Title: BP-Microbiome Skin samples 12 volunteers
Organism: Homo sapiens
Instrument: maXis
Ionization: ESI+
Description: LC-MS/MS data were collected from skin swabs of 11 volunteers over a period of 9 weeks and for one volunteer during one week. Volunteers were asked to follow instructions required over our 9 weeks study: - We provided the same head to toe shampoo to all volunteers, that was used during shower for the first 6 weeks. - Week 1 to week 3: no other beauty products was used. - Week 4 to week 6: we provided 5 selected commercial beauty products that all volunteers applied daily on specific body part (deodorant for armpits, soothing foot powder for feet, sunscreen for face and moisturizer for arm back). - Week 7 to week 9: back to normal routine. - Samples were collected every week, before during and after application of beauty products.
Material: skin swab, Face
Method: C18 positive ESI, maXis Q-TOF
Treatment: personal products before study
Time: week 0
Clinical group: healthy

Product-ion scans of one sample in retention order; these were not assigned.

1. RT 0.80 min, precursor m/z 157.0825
# Vs, above 50% of base peak
157.082
# M, 5-20%
124.996, 128.947, 140.951, 140.998, 141.057, 151.903

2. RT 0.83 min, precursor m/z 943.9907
# Vs, above 50% of base peak
943.991
# S, 20-50%
157.085, 447.533, 471.881, 480.910, 516.766, 561.092, 596.178, 617.657, 630.799, 766.839, 811.120, 823.207, 826.604, 886.752
# M, 5-20%
447.915, 447.957, 448.004, 492.854, 878.843

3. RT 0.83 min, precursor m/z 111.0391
# Vs, above 50% of base peak
88.021, 91.029, 97.028, 99.010, 106.033
# M, 5-20%
86.999

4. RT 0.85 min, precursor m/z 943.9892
# Vs, above 50% of base peak
943.988
# M, 5-20%
388.372, 543.851, 585.869, 602.773, 659.287, 719.773, 785.976, 789.055, 795.075, 839.663, 859.258, 921.985, 929.152, 929.316, 935.556
# W, below 5%
601.407, 706.296, 854.254, 920.779

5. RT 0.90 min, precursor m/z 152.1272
# Vs, above 50% of base peak
117.090, 136.100, 152.126
# S, 20-50%
99.080, 134.017, 135.040, 135.102, 138.935

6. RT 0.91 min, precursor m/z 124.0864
# Vs, above 50% of base peak
106.944, 124.088
# S, 20-50%
88.018, 95.085, 100.032, 106.993, 107.073, 107.947, 109.036

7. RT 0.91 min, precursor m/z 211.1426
# Vs, above 50% of base peak
84.958, 93.066, 122.880, 130.081, 154.996, 165.023, 187.975, 189.127, 193.150, 194.939, 195.123, 205.980
# S, 20-50%
170.910, 195.145
# M, 5-20%
194.959

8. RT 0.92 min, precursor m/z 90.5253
# Vs, above 50% of base peak
79.025
# S, 20-50%
88.020, 90.523

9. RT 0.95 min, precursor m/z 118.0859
# Vs, above 50% of base peak
118.085
# S, 20-50%
98.956

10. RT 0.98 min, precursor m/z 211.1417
# Vs, above 50% of base peak
109.124, 123.048, 130.085, 142.976, 165.906, 169.000, 176.924, 185.035, 186.995, 194.950, 195.120, 207.140
# S, 20-50%
171.977, 176.103, 185.985

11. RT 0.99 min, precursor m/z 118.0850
# Vs, above 50% of base peak
118.085
# M, 5-20%
101.025, 105.526

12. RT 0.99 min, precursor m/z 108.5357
# Vs, above 50% of base peak
98.512
# S, 20-50%
90.948, 96.013

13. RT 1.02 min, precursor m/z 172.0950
# Vs, above 50% of base peak
87.030, 114.090, 127.116, 135.082, 141.972, 147.984, 155.105

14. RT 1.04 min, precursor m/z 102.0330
# Vs, above 50% of base peak
79.016, 88.022
# S, 20-50%
97.027

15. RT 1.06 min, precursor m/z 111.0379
# Vs, above 50% of base peak
79.020, 87.003, 96.010, 99.014, 100.036
# S, 20-50%
88.023, 89.868

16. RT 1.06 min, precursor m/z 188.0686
# Vs, above 50% of base peak
125.985, 141.064, 144.079, 146.061, 163.938
# S, 20-50%
89.058, 100.036, 118.074, 142.978, 143.085, 147.079, 148.033, 152.944, 163.983, 165.977, 169.124, 170.975
# M, 5-20%
107.110

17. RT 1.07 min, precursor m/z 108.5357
# Vs, above 50% of base peak
87.001
# S, 20-50%
96.006, 97.023

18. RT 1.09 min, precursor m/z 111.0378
# Vs, above 50% of base peak
81.964, 86.999

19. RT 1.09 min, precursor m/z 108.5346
# Vs, above 50% of base peak
87.002, 90.948, 96.012
# S, 20-50%
86.945, 91.016

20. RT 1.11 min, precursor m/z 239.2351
# Vs, above 50% of base peak
83.092, 95.087, 119.084, 123.037, 127.152, 180.891, 220.052
# S, 20-50%
109.126, 149.055, 163.004, 185.132, 195.114, 203.006, 221.136

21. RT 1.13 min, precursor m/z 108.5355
# Vs, above 50% of base peak
86.984, 87.001, 90.944, 98.019, 107.016

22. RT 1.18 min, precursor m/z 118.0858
# Vs, above 50% of base peak
118.086
# S, 20-50%
105.026

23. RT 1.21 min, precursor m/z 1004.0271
# Vs, above 50% of base peak
943.991
# S, 20-50%
427.746, 495.992, 656.070, 687.800, 703.941, 708.849, 713.839, 752.009, 884.917, 892.366, 897.933, 916.494, 944.987
# M, 5-20%
700.975, 893.310, 896.724, 912.454, 944.130, 945.006, 945.419, 945.817, 946.031

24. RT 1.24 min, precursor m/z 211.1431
# Vs, above 50% of base peak
93.068, 112.982, 125.985, 130.960, 133.089, 149.933, 154.050, 186.981, 188.930, 195.125
# S, 20-50%
96.088, 97.100, 97.991, 186.897

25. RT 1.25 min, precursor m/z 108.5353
# Vs, above 50% of base peak
98.511
# S, 20-50%
87.001, 89.512, 97.513, 98.249
# M, 5-20%
97.141, 104.928

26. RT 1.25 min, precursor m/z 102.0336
# Vs, above 50% of base peak
88.021, 97.028
# S, 20-50%
79.019, 84.956

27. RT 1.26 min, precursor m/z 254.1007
# Vs, above 50% of base peak
89.060, 172.134, 254.101
# S, 20-50%
111.082, 125.096, 133.089, 143.933, 154.979, 166.090, 172.101, 192.985, 196.926, 200.032, 213.038, 219.130, 219.186, 234.989, 248.978
# M, 5-20%
186.835

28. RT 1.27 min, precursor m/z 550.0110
# Vs, above 50% of base peak
527.000
# S, 20-50%
113.967, 133.971, 164.919, 263.900, 268.063, 405.012, 414.262, 426.030, 430.951, 460.818, 492.893, 500.412, 516.490, 538.501
# M, 5-20%
250.848, 348.219, 390.797, 411.007, 412.977, 443.915, 461.984, 512.220, 515.952, 516.987

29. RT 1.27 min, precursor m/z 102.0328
# Vs, above 50% of base peak
79.018, 84.959, 88.024, 91.027
# S, 20-50%
93.095

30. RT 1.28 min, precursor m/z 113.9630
# Vs, above 50% of base peak
83.009, 83.065

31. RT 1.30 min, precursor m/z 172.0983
# Vs, above 50% of base peak
97.015, 109.102, 116.968, 125.098, 141.076, 149.945, 166.062
# S, 20-50%
131.972, 148.018

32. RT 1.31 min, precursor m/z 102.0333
# Vs, above 50% of base peak
79.017, 88.022
# S, 20-50%
89.020, 91.023, 97.025, 100.032
# M, 5-20%
88.912, 90.984

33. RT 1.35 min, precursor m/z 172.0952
# Vs, above 50% of base peak
160.033
# S, 20-50%
82.942, 84.958, 90.901, 125.985, 130.962, 142.961, 144.960, 150.008, 166.993

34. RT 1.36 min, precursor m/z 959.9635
# Vs, above 50% of base peak
959.964
# S, 20-50%
458.959, 540.781, 619.951, 681.906, 741.037, 752.728, 805.084, 805.958, 817.575, 879.762
# M, 5-20%
378.934, 565.971, 602.826, 691.847, 724.158, 795.865, 841.749, 847.938, 856.841, 878.807, 957.967

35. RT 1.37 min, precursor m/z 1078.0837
# Vs, above 50% of base peak
157.082
# S, 20-50%
158.088, 172.095
# M, 5-20%
157.808, 183.098, 195.095, 280.220, 552.330, 572.997, 579.817, 679.961, 742.672, 751.567, 767.141, 769.791, 806.715, 881.644, 928.788, 944.001, 945.016, 985.193, 1034.022, 1056.950

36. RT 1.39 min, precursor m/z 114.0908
# Vs, above 50% of base peak
114.090
# M, 5-20%
98.983

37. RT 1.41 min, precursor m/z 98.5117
# Vs, above 50% of base peak
87.005, 88.022, 96.010, 98.511
# S, 20-50%
88.389

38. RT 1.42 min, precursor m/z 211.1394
# Vs, above 50% of base peak
97.987, 130.088, 130.113, 131.969, 162.024, 169.098, 171.944, 175.103, 176.937, 181.086, 183.152, 195.122, 211.141
# M, 5-20%
181.231

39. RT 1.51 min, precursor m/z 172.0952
# Vs, above 50% of base peak
110.950, 112.955, 113.958, 148.970, 149.937, 153.094, 155.110, 172.093
# S, 20-50%
114.091
# M, 5-20%
113.058

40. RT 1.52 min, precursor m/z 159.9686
# Vs, above 50% of base peak
97.967, 103.037, 106.945, 130.966, 141.960, 159.965
# S, 20-50%
95.085, 98.972, 113.961, 118.946, 128.941, 131.979, 132.946
# M, 5-20%
97.954, 145.087
